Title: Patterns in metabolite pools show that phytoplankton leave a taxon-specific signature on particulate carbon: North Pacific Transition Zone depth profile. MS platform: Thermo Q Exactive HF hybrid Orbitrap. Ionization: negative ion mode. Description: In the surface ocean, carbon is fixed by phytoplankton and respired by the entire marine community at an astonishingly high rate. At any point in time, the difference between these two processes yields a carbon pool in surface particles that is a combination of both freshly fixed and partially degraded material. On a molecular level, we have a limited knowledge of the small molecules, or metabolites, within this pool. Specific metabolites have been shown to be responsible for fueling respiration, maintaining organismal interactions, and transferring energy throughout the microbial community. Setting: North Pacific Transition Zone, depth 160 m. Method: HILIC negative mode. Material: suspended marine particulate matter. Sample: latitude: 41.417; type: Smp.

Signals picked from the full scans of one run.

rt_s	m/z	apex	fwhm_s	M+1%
634	111.926	9.1e5	26	-
640	133.886	1.1e6	29	-
646	133.886	9.0e5	4	-
650	301.983	7.5e5	29	-
650	303.980	6.7e5	29	-
651	250.977	5.4e5	29	-
651	246.983	4.7e5	30	-
652	195.976	3.1e6	29	-
652	193.979	2.5e6	28	-
652	197.973	1.5e6	29	-
653	356.984	6.3e5	23	-
653	464.987	4.9e5	27	-
655	128.891	4.6e7	35	13
655	132.885	2.0e7	35	9
655	140.975	3.9e6	23	-
655	142.972	3.6e6	25	-
655	89.969	2.3e6	22	-
655	123.948	8.1e5	27	-
655	108.919	5.5e5	26	-
656	70.945	1.6e7	28	-
656	72.942	1.3e7	30	-
656	87.972	3.2e6	22	-
656	74.939	2.8e6	28	-
656	146.866	9.9e5	14	-
656	144.869	9.9e5	15	-
656	106.922	5.7e5	21	-
658	125.945	8.4e5	24	-
659	144.969	1.2e6	24	-
659	330.482	6.3e5	24	-
660	329.483	8.6e5	21	-
662	355.985	5.5e5	20	-
663	328.485	6.9e5	20	-
663	462.990	6.6e5	28	-
663	248.980	6.1e5	32	-
663	354.987	5.8e5	22	-
665	110.925	8.9e6	10	12
665	61.987	1.9e6	154	-
665	114.919	1.8e6	5	7
665	132.867	1.5e6	3	-
665	224.812	8.4e5	3	-
665	226.809	6.8e5	3	-
665	188.879	6.2e5	4	-
665	206.846	5.4e5	3	-
665	186.882	5.0e5	4	-
665	126.903	4.5e5	5	-
666	168.916	1.1e6	13	-
666	170.913	9.4e5	16	19
666	138.920	4.7e5	11	-
667	96.969	6.0e7	99	1
667	134.864	2.0e6	11	-
667	136.862	7.6e5	14	-
668	106.040	1.5e6	8	-
668	78.918	1.2e6	125	-
668	120.954	6.4e5	45	-
668	60.967	6.2e5	7	-
669	93.960	6.3e5	116	-
674	94.956	1.9e6	142	-
674	150.950	1.7e6	143	-
675	80.916	1.4e6	140	-
675	92.959	4.6e6	140	-
675	152.947	9.9e5	111	-
679	124.006	7.4e5	13	-
680	60.870	4.6e5	12	-
681	151.951	4.9e5	93	-
691	107.035	4.9e5	7	-
692	94.980	9.8e5	148	-
696	166.054	1.2e6	203	-
698	60.967	6.9e5	11	-
700	353.150	1.7e6	9	-
700	389.127	1.0e6	11	-
701	106.040	2.1e6	11	-
702	107.035	5.7e5	6	-
703	102.988	6.7e5	38	-
705	123.901	1.7e6	88	-
706	61.017	5.1e5	6	-
706	60.870	5.5e5	14	-
709	133.984	1.1e6	48	-
711	106.040	2.0e6	12	-
711	107.035	6.1e5	11	-
711	60.967	5.1e5	8	-
712	60.983	7.3e5	46	-
714	90.970	9.6e5	52	-
715	61.001	4.9e5	6	-
717	60.983	7.3e5	19	-
729	346.872	6.8e5	197	-
730	60.983	6.8e5	8	-
733	76.990	1.6e6	111	-
733	61.017	6.0e5	8	-
733	60.870	4.8e5	25	-
735	60.983	6.9e5	5	-
735	121.029	4.7e5	16	-
736	351.042	1.2e6	13	10
736	165.019	6.7e5	9	-
740	107.035	5.8e5	9	-
742	60.967	6.5e5	7	-
742	115.003	4.9e5	6	-
744	348.870	5.7e5	194	-
747	102.988	9.7e5	49	-
748	146.045	7.8e5	8	-
749	389.127	6.5e5	9	-
750	353.150	1.6e6	11	-
754	60.983	8.2e5	11	-
754	60.870	6.2e5	6	-
759	123.901	1.7e6	33	-
760	83.024	4.8e5	6	-
763	134.981	1.4e6	110	-
764	60.870	5.2e5	12	-
769	60.983	9.7e5	14	-
772	83.024	6.6e5	5	-
775	133.984	1.4e6	74	7
778	60.983	6.2e5	6	-
784	60.983	7.8e5	7	-
786	90.970	1.3e6	89	-
788	134.981	1.4e6	21	-
788	114.935	8.0e5	119	-
790	106.040	2.1e6	10	-
790	107.035	6.8e5	14	-
790	60.870	6.2e5	12	-
792	61.001	6.5e5	13	-
795	121.043	6.4e6	8	5
796	117.018	6.7e5	9	-
801	60.983	8.0e5	13	-
804	123.901	1.8e6	24	-
804	60.870	4.9e5	16	-
813	134.982	1.1e6	4	-
813	125.899	7.5e5	161	-
817	90.970	1.3e6	14	-
818	134.981	1.5e6	8	-
818	192.972	5.9e5	169	-
820	102.988	1.0e6	75	-
820	114.935	9.7e5	31	-
820	60.983	9.5e5	6	-
825	61.017	4.6e5	9	-
826	60.967	6.4e5	46	-
828	76.990	2.0e6	69	-
831	190.975	1.2e6	201	-
834	60.008	1.7e6	159	-
842	60.983	9.7e5	24	-
847	123.901	1.8e6	50	-
847	102.988	1.1e6	44	-
848	191.975	5.2e5	179	-
848	132.983	5.3e6	200	-
850	107.035	8.6e5	4	-
850	132.056	5.9e5	4	-
850	109.040	5.4e5	6	-
851	106.040	2.6e6	5	-
851	83.024	6.1e5	5	-
852	60.983	7.9e5	5	-
854	60.967	9.6e5	4	-
857	75.993	1.6e6	189	-
859	76.990	1.9e6	13	-
859	134.981	1.6e6	50	-
861	60.983	7.8e5	4	-
863	133.984	1.4e6	78	-
864	148.961	6.1e5	125	-
866	76.990	1.8e6	12	-
866	90.970	1.5e6	40	-
867	74.993	1.2e7	204	-
872	60.983	1.0e6	22	-
873	138.937	2.0e6	4	-
873	107.035	1.2e6	4	-
873	256.877	9.7e5	4	-
873	274.888	7.1e5	3	-
873	145.051	5.8e5	5	-
874	171.991	1.1e6	4	-
874	254.871	7.2e5	9	-
875	227.572	5.8e5	34	-
875	107.944	1.8e6	8	-
875	100.959	7.1e5	23	-
875	644.818	6.3e5	26	-
876	97.958	1.4e7	29	-
876	316.861	1.2e7	36	10
876	292.895	6.1e6	21	-
876	414.828	2.0e6	29	-
876	140.977	1.5e6	5	-
876	390.863	1.1e6	16	-
876	505.857	1.1e6	21	-
876	95.983	8.2e5	7	-
876	620.850	8.1e5	4	-
876	198.919	7.4e5	20	-
876	512.797	5.8e5	29	-
877	96.959	1.7e9	29	0
877	194.927	2.5e8	30	-
877	314.865	5.0e7	37	-
877	196.923	2.3e7	29	-
877	79.956	7.3e6	22	-
877	196.931	4.4e6	25	-
877	97.963	3.0e6	29	-
877	96.714	2.2e6	7	-
877	97.205	2.2e6	26	-
877	625.794	1.3e6	23	-
877	60.967	1.3e6	10	-
877	95.951	9.3e5	13	-
877	407.890	8.6e5	17	-
877	60.870	7.3e5	34	-
878	176.916	3.3e6	29	-
878	84.008	7.5e5	29	-
879	96.941	2.2e6	10	-
879	111.946	9.0e5	18	-
879	527.827	8.0e5	24	-
